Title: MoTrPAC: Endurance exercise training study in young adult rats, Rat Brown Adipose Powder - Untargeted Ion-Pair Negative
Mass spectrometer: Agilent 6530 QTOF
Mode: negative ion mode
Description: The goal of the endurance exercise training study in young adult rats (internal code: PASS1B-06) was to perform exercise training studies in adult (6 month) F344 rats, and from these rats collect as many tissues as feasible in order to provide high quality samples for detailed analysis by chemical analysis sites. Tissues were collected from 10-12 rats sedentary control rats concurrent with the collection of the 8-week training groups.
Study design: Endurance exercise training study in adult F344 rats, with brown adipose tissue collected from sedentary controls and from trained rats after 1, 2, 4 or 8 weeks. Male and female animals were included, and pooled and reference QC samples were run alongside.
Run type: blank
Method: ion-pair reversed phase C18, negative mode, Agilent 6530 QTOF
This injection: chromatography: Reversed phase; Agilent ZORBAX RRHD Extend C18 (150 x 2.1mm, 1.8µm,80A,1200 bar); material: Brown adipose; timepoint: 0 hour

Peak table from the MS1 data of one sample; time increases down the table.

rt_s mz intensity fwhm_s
855 1014.005 2.8e3 13
855 1068.999 2.7e3 31
855 1028.994 2.7e3 27
855 1015.997 2.6e3 8
855 1064.001 2.6e3 6
855 1034.989 2.5e3 15
855 960.990 2.5e3 28
855 964.987 2.4e3 29
855 1030.994 2.4e3 33
855 1194.020 2.3e3 18
855 924.987 2.2e3 28
855 948.997 2.1e3 22
855 901.984 2.0e3 8
855 923.987 1.9e3 7
855 907.987 1.7e3 7
855 916.990 1.7e3 34
855 908.979 1.7e3 10
855 894.981 1.6e3 26
855 1165.875 1.5e3 16
855 866.981 1.4e3 8
855 447.298 1.3e3 8
855 888.977 1.3e3 9
855 861.992 1.3e3 23
855 860.984 1.3e3 9
856 1178.999 3.7e3 26
856 1082.003 3.5e3 33
856 1142.994 3.4e3 27
856 1132.011 3.1e3 21
856 1154.010 3.1e3 23
856 1039.999 3.1e3 34
856 1078.005 3.0e3 37
856 1132.998 3.0e3 31
856 1136.012 3.0e3 36
856 1058.992 2.9e3 28
856 1184.014 2.9e3 19
856 1012.001 2.9e3 29
856 1022.993 2.9e3 30
856 974.989 2.3e3 26
856 936.994 2.0e3 32
856 875.991 1.4e3 19
856 880.990 1.4e3 18
856 882.981 1.4e3 9
857 1156.998 3.7e3 30
857 1180.998 3.3e3 27
857 1046.002 3.2e3 37
857 1068.985 3.2e3 9
857 328.182 3.1e3 11
857 1084.997 3.0e3 14
857 987.997 2.8e3 35
857 1128.018 2.7e3 10
857 1036.004 2.7e3 36
857 1048.995 2.5e3 19
857 1018.994 2.4e3 31
857 967.999 2.3e3 32
857 970.979 2.1e3 9
857 904.001 1.7e3 18
858 434.269 4.1e3 5
858 1164.998 3.3e3 23
858 1092.007 3.2e3 23
858 1074.006 3.2e3 35
858 1116.005 3.2e3 28
858 1003.996 3.1e3 39
858 1194.012 3.0e3 23
858 1060.998 2.9e3 23
858 1173.002 2.8e3 38
858 1044.986 2.8e3 7
858 990.993 2.7e3 12
858 976.977 2.6e3 12
858 918.986 2.5e3 28
858 933.994 2.1e3 33
858 1039.189 1.9e3 7
858 942.981 1.9e3 23
858 899.989 1.7e3 30
858 485.257 1.6e3 19
858 869.234 1.4e3 15
858 900.981 1.3e3 30
859 1146.996 3.6e3 16
859 1140.997 3.4e3 29
859 266.201 3.3e3 7
859 1034.002 3.2e3 35
859 1184.999 3.2e3 28
859 1160.011 3.2e3 43
859 1056.003 3.2e3 35
859 1190.015 3.2e3 31
859 1122.008 3.1e3 30
859 1024.992 3.1e3 21
859 1094.011 3.1e3 28
859 1176.010 3.1e3 38
859 1164.015 3.1e3 24
859 1114.017 3.0e3 22
859 1076.008 2.9e3 19
859 984.982 2.8e3 45
859 965.996 2.7e3 33
859 959.999 2.7e3 37
859 986.007 2.6e3 5
859 1006.000 2.6e3 38
859 951.996 2.6e3 33
859 927.996 2.5e3 21
859 1012.989 2.3e3 32
859 942.000 2.2e3 25
859 923.998 2.0e3 21
859 399.307 1.9e3 13
859 897.991 1.8e3 36
859 926.985 1.8e3 24
859 1066.891 1.6e3 5
859 887.993 1.6e3 39
859 870.995 1.4e3 16
859 906.989 1.4e3 7
859 872.987 1.3e3 9
860 1098.004 3.6e3 35
860 1152.009 3.3e3 34
860 1140.010 3.3e3 26
860 998.002 3.3e3 28
860 1102.012 3.3e3 17
860 1162.010 3.3e3 38
860 1064.010 3.3e3 4
860 954.002 3.2e3 31
860 1080.007 3.1e3 42
860 1054.008 3.1e3 39
860 1052.003 3.0e3 33
860 1096.013 3.0e3 33
860 1022.004 3.0e3 34
860 1135.000 2.9e3 36
860 954.210 2.8e3 13
860 1080.993 2.7e3 20
860 1064.992 2.6e3 17
860 910.968 2.6e3 27
860 929.993 2.6e3 34
860 329.194 2.4e3 9
860 901.996 1.7e3 31
860 888.990 1.7e3 15
860 783.054 1.4e3 18
860 877.988 1.4e3 30
860 863.992 1.3e3 21
861 1150.010 3.8e3 34
861 995.989 3.8e3 23
861 1128.999 3.6e3 27
861 1044.001 3.4e3 23
861 1042.003 3.3e3 35
861 1016.002 3.1e3 17
861 1002.001 3.1e3 32
861 1028.002 2.9e3 31
861 1050.006 2.9e3 32
861 1072.996 2.7e3 23
861 1100.999 2.6e3 19
861 961.998 2.5e3 32
861 969.997 2.5e3 34
861 943.994 2.2e3 34
861 497.293 2.0e3 16
861 940.989 1.9e3 26
861 909.992 1.8e3 23
861 512.286 1.8e3 28
861 917.988 1.6e3 14
861 542.292 1.5e3 37
862 1146.009 3.5e3 39
862 1058.004 3.4e3 34
862 1066.004 3.4e3 23
862 1126.008 3.3e3 34
862 1030.007 3.3e3 39
862 1090.006 3.2e3 36
862 1184.014 3.2e3 24
862 1180.017 2.9e3 26
862 993.998 2.9e3 37
862 945.995 2.8e3 28
862 990.003 2.7e3 37
862 1018.002 2.6e3 36
862 1010.988 2.6e3 27
862 957.996 2.6e3 29
862 975.999 2.5e3 35
862 744.924 2.4e3 4
862 468.266 2.3e3 37
862 968.992 2.2e3 38
862 931.994 2.2e3 31
862 950.988 2.0e3 17
862 545.258 1.7e3 21
862 879.987 1.5e3 24
862 834.007 1.5e3 25
863 1124.004 3.5e3 24
863 1048.007 3.5e3 37
863 1118.008 3.4e3 35
863 1197.005 3.3e3 37
863 1166.009 3.3e3 33
863 1084.007 3.3e3 39
863 605.034 3.3e3 4
863 1060.005 3.2e3 36
863 1178.013 3.2e3 39
863 1196.017 3.1e3 34
863 1070.004 3.1e3 33
863 1142.010 2.9e3 35
863 1088.007 2.9e3 37
863 1174.007 2.9e3 36
863 1008.000 2.9e3 25
863 992.004 2.8e3 33
863 1000.004 2.6e3 29
863 435.085 2.4e3 5
863 690.010 2.0e3 4
863 896.975 1.4e3 7
863 885.987 1.4e3 27
864 1168.011 3.4e3 29
864 1144.008 3.3e3 36
864 1086.009 3.2e3 33
864 1020.001 3.1e3 31
864 1170.011 3.1e3 38
864 1114.008 3.0e3 37
864 1138.010 3.0e3 29
864 1172.011 2.9e3 38
864 397.122 2.4e3 4
864 307.146 2.4e3 4
864 498.275 2.3e3 5
864 990.983 2.1e3 6
864 911.987 2.1e3 23
864 921.999 2.1e3 27
864 586.305 1.8e3 34
864 551.298 1.4e3 11
865 309.142 4.0e3 12
865 300.142 3.3e3 8
865 892.970 3.2e3 15
865 1106.008 3.2e3 37
865 974.003 2.5e3 23
865 955.997 2.3e3 42
865 1084.988 2.2e3 7
865 911.995 1.9e3 15
865 954.999 1.8e3 22
865 942.998 1.3e3 15
866 1148.009 3.5e3 36
866 1112.011 3.1e3 37
866 1009.998 2.6e3 38
866 1188.011 2.6e3 39
866 949.996 2.2e3 23
866 895.991 1.8e3 22
866 913.995 1.8e3 39
866 1103.185 1.6e3 14
866 1018.212 1.4e3 7
867 1127.115 4.2e3 8
867 379.142 3.9e3 9
867 1130.013 3.8e3 18
867 1023.999 3.7e3 22
867 365.220 3.5e3 5
867 595.292 3.4e3 6
867 1072.004 3.2e3 35
867 280.147 3.2e3 27
867 1128.003 3.2e3 18
867 1110.006 3.2e3 36
867 925.995 2.7e3 28
867 915.993 2.0e3 30
867 1188.156 1.8e3 10
867 873.985 1.4e3 10
867 903.985 1.4e3 10
868 1062.004 3.4e3 42
868 1108.008 3.1e3 40
868 963.999 3.1e3 24
868 1089.996 2.8e3 10
868 1132.007 2.6e3 17
868 893.979 2.3e3 10
868 1120.993 2.3e3 7
868 937.995 2.1e3 37
868 967.000 1.8e3 13
868 360.135 1.4e3 6
868 413.359 1.3e3 6
869 544.259 3.7e3 28
869 472.322 3.6e3 6
869 489.347 3.4e3 11
869 1064.001 2.8e3 21
869 352.232 2.3e3 35
869 986.993 2.1e3 16
870 794.924 3.2e3 5
870 1026.000 3.1e3 40
870 100.931 2.4e3 18
870 936.000 2.2e3 33
870 944.994 1.6e3 6
870 449.930 1.4e3 16
870 869.998 1.3e3 27
870 491.302 1.3e3 19
871 1016.009 2.5e3 6
871 1084.997 2.0e3 16
871 917.990 1.7e3 22
871 554.280 1.6e3 15
871 493.316 1.5e3 22
871 822.581 1.5e3 10
871 936.980 1.4e3 6
871 956.985 1.3e3 10
872 868.035 3.7e3 9
872 291.187 3.4e3 5
872 1134.008 3.1e3 35
872 1123.995 3.0e3 5
872 1152.996 2.4e3 13
872 1038.986 2.0e3 11
872 545.266 1.9e3 22
872 811.978 1.7e3 18
872 630.497 1.3e3 7
873 497.300 2.3e3 23
873 556.267 2.0e3 16
874 283.230 4.2e3 6
874 1154.002 2.9e3 5
874 632.254 1.9e3 31
874 395.133 1.7e3 28
874 927.990 1.3e3 11
875 494.313 3.5e3 32
875 280.153 3.1e3 12
875 1007.996 2.1e3 11
875 973.994 2.1e3 14
875 402.282 2.0e3 38
875 1076.965 1.9e3 10
875 950.004 1.7e3 6
875 910.985 1.6e3 18
875 886.220 1.6e3 15
876 505.336 2.6e3 8
876 570.314 2.5e3 27
876 390.298 1.7e3 19
876 922.004 1.3e3 9
876 1045.006 1.3e3 12
877 653.063 2.5e3 11
877 609.313 2.1e3 8
877 399.313 1.7e3 12
877 495.285 1.5e3 11
877 754.496 1.4e3 7
877 1151.015 1.3e3 8
878 647.312 3.8e3 9
878 844.926 3.5e3 4
878 752.479 3.2e3 8
878 625.332 3.0e3 9
878 279.156 2.6e3 8
878 602.318 2.3e3 5
878 631.293 1.9e3 17
878 395.142 1.7e3 9
878 716.267 1.6e3 14
878 1144.999 1.5e3 9
878 297.234 1.4e3 6
878 495.319 1.4e3 11
878 801.239 1.3e3 14
879 1071.192 3.4e3 9
879 982.005 2.3e3 19
879 822.593 2.3e3 12
879 1154.014 1.9e3 12
879 554.441 1.9e3 4
879 980.468 1.7e3 7
879 62.985 1.6e3 48
879 1095.002 1.6e3 8
879 644.323 1.4e3 8
880 1117.217 2.0e3 10
880 1124.007 2.0e3 12
880 1004.012 1.7e3 14
880 1032.245 1.4e3 8
881 1064.436 4.2e3 8
881 493.326 2.1e3 13
881 1136.003 2.0e3 5
881 1168.015 1.9e3 8
881 551.305 1.8e3 8
881 1150.415 1.6e3 7
881 811.577 1.5e3 12
882 199.165 3.6e3 4
882 979.461 3.5e3 8
882 328.187 3.0e3 25
882 565.319 2.9e3 10
882 475.164 1.4e3 6
882 399.140 1.4e3 8
882 1159.020 1.3e3 12
883 470.250 4.3e3 12
883 554.290 2.7e3 12
883 637.346 1.6e3 5
883 573.349 1.5e3 10
883 478.143 1.4e3 7
884 397.218 4.4e3 4
884 131.941 1.8e3 16
884 667.610 1.5e3 12
884 1016.010 1.5e3 15
885 1082.016 1.6e3 17
885 471.260 1.4e3 10
885 1156.015 1.3e3 19
886 497.316 2.2e3 20
886 1172.029 1.8e3 12
886 1186.025 1.4e3 15
886 619.295 1.4e3 9
886 558.292 1.3e3 10
886 1160.027 1.3e3 17
886 1136.026 1.3e3 15
887 894.948 2.7e3 6
887 382.130 2.2e3 31
887 570.332 2.0e3 16
887 722.037 1.6e3 13
887 807.020 1.6e3 20
887 1122.030 1.4e3 8
887 908.014 1.4e3 8
887 1170.037 1.4e3 8
887 1178.028 1.3e3 8
887 1100.024 1.3e3 6
887 490.368 1.3e3 10
888 494.331 2.4e3 7
888 1102.026 1.9e3 6
888 637.063 1.9e3 33
888 337.184 1.8e3 13
888 493.337 1.8e3 15
888 402.261 1.7e3 8
888 1094.021 1.6e3 11
888 98.954 1.5e3 26
888 1194.021 1.4e3 19
888 472.340 1.4e3 18
890 659.344 3.5e3 11
890 744.320 3.0e3 12
890 999.253 2.2e3 13
